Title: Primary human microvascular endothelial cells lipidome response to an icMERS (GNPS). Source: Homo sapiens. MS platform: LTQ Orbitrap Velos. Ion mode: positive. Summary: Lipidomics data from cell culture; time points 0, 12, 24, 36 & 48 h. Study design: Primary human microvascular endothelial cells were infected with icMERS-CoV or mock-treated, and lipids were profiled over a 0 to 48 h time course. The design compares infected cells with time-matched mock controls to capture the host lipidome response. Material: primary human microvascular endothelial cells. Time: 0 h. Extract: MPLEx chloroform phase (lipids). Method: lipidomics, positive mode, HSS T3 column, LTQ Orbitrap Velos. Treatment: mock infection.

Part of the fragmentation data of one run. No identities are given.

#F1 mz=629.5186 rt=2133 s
363.2726:2 431.3347:23 461.3327:3 475.3973:7 487.3971:3 517.3950:43 543.4590:8 614.4973:2 629.5200:100

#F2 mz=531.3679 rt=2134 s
325.2351:7 361.4272:5 419.2816:7 443.3903:6 457.4037:5 459.3465:5 473.5500:14 474.3616:22 475.2419:100 486.3508:18 489.3303:7 512.6146:8 513.4630:98 514.5283:21

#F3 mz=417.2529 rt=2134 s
249.0665:15 305.1285:64 361.1907:100 417.2534:6

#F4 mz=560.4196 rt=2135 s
415.4725:7 448.3322:6 473.3333:100 474.1982:8 476.3781:11 497.5066:7 499.3964:9 500.5516:8 502.5728:14 503.4601:22 504.4158:23 514.9217:11 515.5599:21 525.4012:12 541.5421:27 542.5179:71 543.5140:81 551.7157:13

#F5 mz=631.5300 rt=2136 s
364.2777:1 431.3339:3 432.3376:9 433.3411:5 462.3360:1 475.3963:2 476.4005:6 477.4044:3 488.3992:1 489.4005:1 517.3944:3 518.3980:18 519.4008:17 544.4619:3 545.4658:3 558.4763:1 616.5040:1 631.5266:100

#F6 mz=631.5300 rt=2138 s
431.4189:8 432.3889:17 433.3703:8 462.3861:4 476.4442:5 488.5170:6 517.4810:21 518.5117:100 519.4389:70 544.5213:12 545.5007:10

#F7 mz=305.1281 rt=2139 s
249.0894:100 287.2540:4

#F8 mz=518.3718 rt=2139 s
361.1909:62 417.2534:100 432.3376:12 473.3152:49

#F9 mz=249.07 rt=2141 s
132.1547:13 135.1759:5 139.0644:5 151.1332:8 163.0683:8 176.2022:4 177.2044:6 179.2284:9 185.0987:6 193.2414:20 221.1768:8 231.2210:100

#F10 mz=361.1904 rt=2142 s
249.0666:77 250.0698:45 305.1287:100 306.1323:97 361.1911:43

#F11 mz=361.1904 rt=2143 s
305.0775:41 306.1046:100 344.2791:5

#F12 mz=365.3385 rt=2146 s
95.0848:53 97.1004:33 109.1005:84 111.1161:27 113.0591:100 123.0799:32 123.1162:85 127.0748:34 137.0955:35 137.1318:78 141.0904:28 151.1474:63 155.1060:43 165.1630:31 169.1216:24 179.1422:32 347.3290:36 365.3386:64

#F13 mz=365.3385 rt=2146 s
123.1126:9 151.1866:10 169.1273:11 179.1448:10 183.1086:10 197.1671:15 207.2013:9 211.1913:17 225.2418:20 239.1948:21 253.3081:17 267.2513:18 281.2435:26 291.3298:12 295.2094:15 309.2147:18 319.3379:33 347.3285:100

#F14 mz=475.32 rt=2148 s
362.3237:4 363.2379:13 417.4619:4 418.3573:37 419.2830:100 457.4640:5

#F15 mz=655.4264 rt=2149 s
201.1562:8 281.2648:8 297.2961:7 311.1490:7 363.2591:9 371.3413:16 373.3698:13 475.5666:7 501.4860:6 529.3711:12 541.5380:10 543.4235:100 567.5477:9 581.6682:16 597.7008:19 599.5165:29 637.6182:33 638.4559:41

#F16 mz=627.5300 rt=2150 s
269.2523:7 339.3088:12 341.2672:100 609.5967:5 610.5233:11

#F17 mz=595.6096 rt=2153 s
227.1994:13 255.2305:13 298.3087:100

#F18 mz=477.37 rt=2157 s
109.0571:7 151.1355:10 193.1621:7 364.2250:6 365.3148:4 421.3835:13 431.5126:4 441.4618:8 459.4187:100 460.4460:13 461.4179:4

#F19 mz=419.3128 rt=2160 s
71.0469:10 85.0826:28 113.0752:9 127.0652:86 141.1835:10 149.0213:7 261.1101:10 275.0975:100 279.1262:4 289.1635:14 293.0976:25 307.1511:4 362.2483:4 363.2027:15 401.4617:7

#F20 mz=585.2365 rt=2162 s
211.1960:23 340.0411:13 529.4728:5 567.5728:38 568.3029:100

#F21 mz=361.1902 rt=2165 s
249.0664:22 305.1285:81 361.1909:100

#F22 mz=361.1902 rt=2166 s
305.1568:100

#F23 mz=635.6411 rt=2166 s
96.9563:5 108.0705:5 164.8994:6 184.0726:10 206.9882:5 328.6582:5 335.1053:5 467.1996:10 523.2587:100 524.5278:5 534.3660:4 564.9485:6 579.3211:48

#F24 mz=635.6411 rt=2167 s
338.3259:100 579.3450:28 580.4196:7 617.5670:7 618.4478:7

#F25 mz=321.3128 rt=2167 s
95.0848:8 97.1005:10 109.1006:8 111.0798:3 111.1162:7 121.1005:3 123.1162:5 125.0956:1 125.1320:2 135.1162:5 137.1319:3 149.1318:4 151.1474:2 163.1474:2 177.1630:2 265.0615:2 303.3033:19 321.3135:100

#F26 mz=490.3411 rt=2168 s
95.0846:5 97.0647:5 121.0998:4 210.9847:4 259.9962:4 265.0601:7 321.1236:32 322.1270:42 377.1857:40 378.1891:100 434.2487:8 471.0027:4

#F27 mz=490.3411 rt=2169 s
378.2076:5 433.2802:21 434.2533:100 455.3561:5 472.3848:20 473.3419:19

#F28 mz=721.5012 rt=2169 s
141.9303:7 184.0724:100 185.0739:10 449.4740:6 551.3228:17 614.0959:7 647.6194:6 680.1928:6

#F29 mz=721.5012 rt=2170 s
184.1067:45 227.1915:13 255.1662:17 364.2940:14 365.4217:15 463.4059:12 491.2914:12 562.4046:12 577.5776:13 645.5724:21 647.5696:29 661.5547:34 663.5234:51 686.7463:17 702.5477:14 703.6373:100 704.6305:43 713.1544:17

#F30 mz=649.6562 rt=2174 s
184.1488:7 312.3362:100 338.3659:48 339.9442:8 589.6518:5 593.4615:5 631.6091:7
